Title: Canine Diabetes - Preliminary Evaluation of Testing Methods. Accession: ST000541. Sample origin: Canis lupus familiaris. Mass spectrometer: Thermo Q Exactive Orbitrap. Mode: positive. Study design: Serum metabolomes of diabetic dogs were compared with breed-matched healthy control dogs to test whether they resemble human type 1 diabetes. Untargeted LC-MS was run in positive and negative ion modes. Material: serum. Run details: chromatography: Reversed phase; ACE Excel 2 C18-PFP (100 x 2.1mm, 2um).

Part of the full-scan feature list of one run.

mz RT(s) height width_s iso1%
160.9641 48 1.9e5 3 -
145.0261 48 8.5e5 2 -
317.0946 48 3.6e5 2 -
86.0600 48 2.6e5 7 -
224.0477 48 2.4e5 1 -
310.1122 48 2.4e5 2 -
248.9466 48 2.1e5 2 -
160.0478 48 5.4e5 2 -
243.0033 48 4.3e5 2 -
168.0427 48 3.9e5 2 -
149.0341 48 3.0e5 2 -
231.0829 48 2.6e5 1 -
107.0310 48 2.3e5 1 -
268.0557 48 2.0e5 1 -
355.0406 48 1.9e5 1 -
137.5266 48 8.5e5 2 -
131.0562 48 8.2e5 2 -
178.0244 48 7.4e5 1 -
140.0293 48 6.2e5 2 -
257.0459 48 5.9e5 2 -
227.0602 48 3.9e5 1 -
99.0186 48 2.5e5 2 -
132.1021 48 2.0e5 3 -
88.0506 48 1.8e5 2 -
113.0318 49 9.3e5 2 -
138.0240 49 3.7e5 2 -
73.0397 49 3.7e5 2 -
189.0228 49 3.0e5 2 -
177.1592 49 3.0e5 2 -
119.5157 49 2.2e5 1 -
260.0582 49 1.1e6 1 20
178.0891 49 4.3e5 2 -
237.1073 49 2.8e5 1 -
230.0722 49 2.5e5 1 -
218.1492 49 2.4e5 2 -
361.0638 49 2.3e5 1 -
136.5074 49 2.0e5 2 -
211.0524 49 2.0e5 1 -
139.0753 49 1.9e5 4 -
223.0456 49 1.9e5 1 -
148.0377 49 5.6e5 2 -
271.0687 49 2.6e5 1 -
177.0867 49 2.5e5 2 -
132.1130 49 2.0e5 1 -
222.0965 49 1.8e5 1 -
190.0419 49 1.8e5 2 -
105.1041 49 4.4e5 2 -
106.0500 49 4.0e5 3 -
377.0380 49 3.3e5 1 -
407.0713 49 3.0e5 1 -
225.1074 49 3.0e5 2 -
113.0233 49 2.4e5 4 -
309.0597 49 2.1e5 2 -
181.5382 49 2.1e5 1 -
82.0263 49 2.1e5 1 -
125.0233 49 1.9e5 1 -
81.0335 49 7.8e5 2 -
146.0809 49 7.7e5 3 -
152.0467 49 7.4e5 2 -
114.0551 49 3.9e5 7 -
132.0350 49 3.4e5 3 -
184.0634 49 3.0e5 2 -
229.0704 49 2.5e5 1 -
328.1049 49 2.5e5 2 -
192.0461 49 2.2e5 2 -
131.0699 49 1.8e5 1 -
321.0781 49 1.8e5 2 -
272.1344 49 1.7e5 2 -
111.0440 50 8.7e5 3 -
191.1021 50 6.9e5 2 -
192.0350 50 6.8e5 2 24
141.0360 50 4.7e5 2 -
274.0684 50 4.4e5 1 -
103.0391 50 4.4e5 5 -
413.0955 50 4.3e5 2 -
151.0276 50 2.4e5 2 -
152.5439 50 2.4e5 2 -
213.5674 50 2.1e5 1 -
254.9710 50 1.9e5 2 -
249.0275 50 1.2e6 3 8
264.9997 50 8.7e5 3 14
134.0445 50 6.8e5 2 -
226.0554 50 5.3e5 5 -
204.5620 50 3.3e5 2 -
128.0703 50 2.9e5 5 -
243.1826 50 2.8e5 2 -
246.1804 50 2.5e5 1 -
91.0275 50 2.4e5 2 -
147.0360 50 1.9e5 2 -
136.0427 50 6.4e5 2 -
214.0650 50 3.1e5 2 -
143.5432 50 2.9e5 2 -
156.0262 50 2.5e5 2 -
74.0712 50 2.4e5 1 -
384.0625 50 1.7e5 1 -
122.5277 50 7.8e5 2 -
83.0215 50 3.0e5 1 -
122.0189 50 2.7e5 1 -
263.9918 50 2.1e5 2 -
275.1342 50 8.9e5 2 -
111.0552 50 4.1e5 3 -
173.0417 50 3.8e5 5 -
133.0496 50 5.4e5 3 -
297.1113 50 3.8e5 1 -
307.0988 50 2.1e5 2 -
205.0815 51 4.5e5 3 -
119.0696 51 3.0e5 3 -
83.0491 51 3.0e5 3 -
91.0274 51 3.0e5 1 -
71.0727 51 2.9e5 2 -
226.0111 51 2.7e5 1 -
137.0802 51 6.8e5 2 -
245.1240 51 2.4e5 1 -
160.0342 51 7.7e5 2 -
192.5753 51 4.5e5 1 -
262.1025 51 3.5e5 2 -
118.1203 51 3.1e5 2 -
159.0622 51 2.9e5 3 -
315.0857 51 2.6e5 1 -
147.0650 51 1.3e6 6 -
200.0227 51 5.8e5 2 -
227.1134 51 3.7e5 1 -
384.1432 51 3.1e5 1 -
215.9951 51 2.5e5 1 -
266.1231 51 2.0e5 1 -
246.1439 51 1.2e6 2 -
81.5205 51 8.1e5 2 -
365.1046 51 4.6e5 2 -
74.0233 51 1.9e5 2 -
147.0220 52 1.1e6 2 -
88.0231 52 9.6e5 2 -
257.0733 52 7.2e5 2 -
211.0430 52 6.6e5 2 -
134.0267 52 4.6e5 2 -
240.1083 52 3.2e5 1 -
125.0959 52 2.7e5 33 -
258.1189 52 1.9e5 1 -
151.0471 52 6.0e5 2 -
198.0251 52 3.6e5 2 -
259.1398 52 2.1e5 2 -
235.0919 52 1.9e5 3 -
161.0917 52 6.8e5 2 -
127.0752 52 4.0e5 10 -
139.5308 52 3.5e5 3 -
188.1023 52 1.9e5 3 -
143.5263 52 1.8e5 2 -
172.9560 52 3.9e5 5 -
199.0627 52 3.9e5 2 -
217.1542 52 3.6e5 2 -
141.0907 52 2.6e5 21 -
360.1493 52 1.7e5 1 -
88.0756 52 5.3e5 4 -
103.0500 52 3.5e5 4 -
260.1712 52 2.1e5 2 -
278.0798 53 1.2e6 2 10
254.1491 53 9.8e5 1 13
158.9611 53 9.6e5 20 -
249.1551 53 8.6e5 1 -
88.5207 53 2.7e5 4 -
189.0866 53 2.7e5 2 -
263.1453 53 2.6e5 1 -
172.0711 53 2.2e5 2 -
223.1644 53 1.9e5 1 -
193.1542 53 1.2e6 1 8
183.0759 53 3.7e5 2 -
181.1541 53 5.2e5 1 -
100.0287 53 4.2e5 14 -
107.5866 53 3.9e5 2 -
207.1445 53 2.4e5 2 -
154.0584 53 5.8e5 2 -
104.0340 53 3.0e5 3 -
133.0736 54 1.0e6 2 -
138.0786 54 4.3e5 2 -
231.1444 54 3.6e5 2 -
88.0392 54 3.2e5 6 -
119.0159 54 1.2e6 2 4
207.1698 54 1.1e6 2 10
152.0372 54 9.7e5 2 -
98.0574 54 3.6e5 2 -
149.9401 54 2.7e5 14 -
128.0706 54 5.3e5 4 -
205.1177 54 2.0e5 3 -
268.1648 54 3.7e5 1 -
245.1349 54 3.0e5 2 -
131.0813 54 2.8e5 2 -
92.5223 55 3.5e5 6 -
154.0836 55 2.2e5 1 -
81.5205 55 9.8e5 4 -
245.1601 55 7.6e5 2 10
86.0712 55 4.3e5 1 -
130.0860 55 7.4e5 3 -
133.1051 55 6.3e5 2 -
152.0218 55 3.7e5 2 -
99.0553 55 3.5e5 96 -
160.0711 55 3.3e5 1 -
139.1113 55 1.8e5 3 -
70.0126 55 9.8e5 7 -
128.5208 55 7.1e5 2 -
198.0180 55 5.2e5 2 -
243.1443 55 4.0e5 2 -
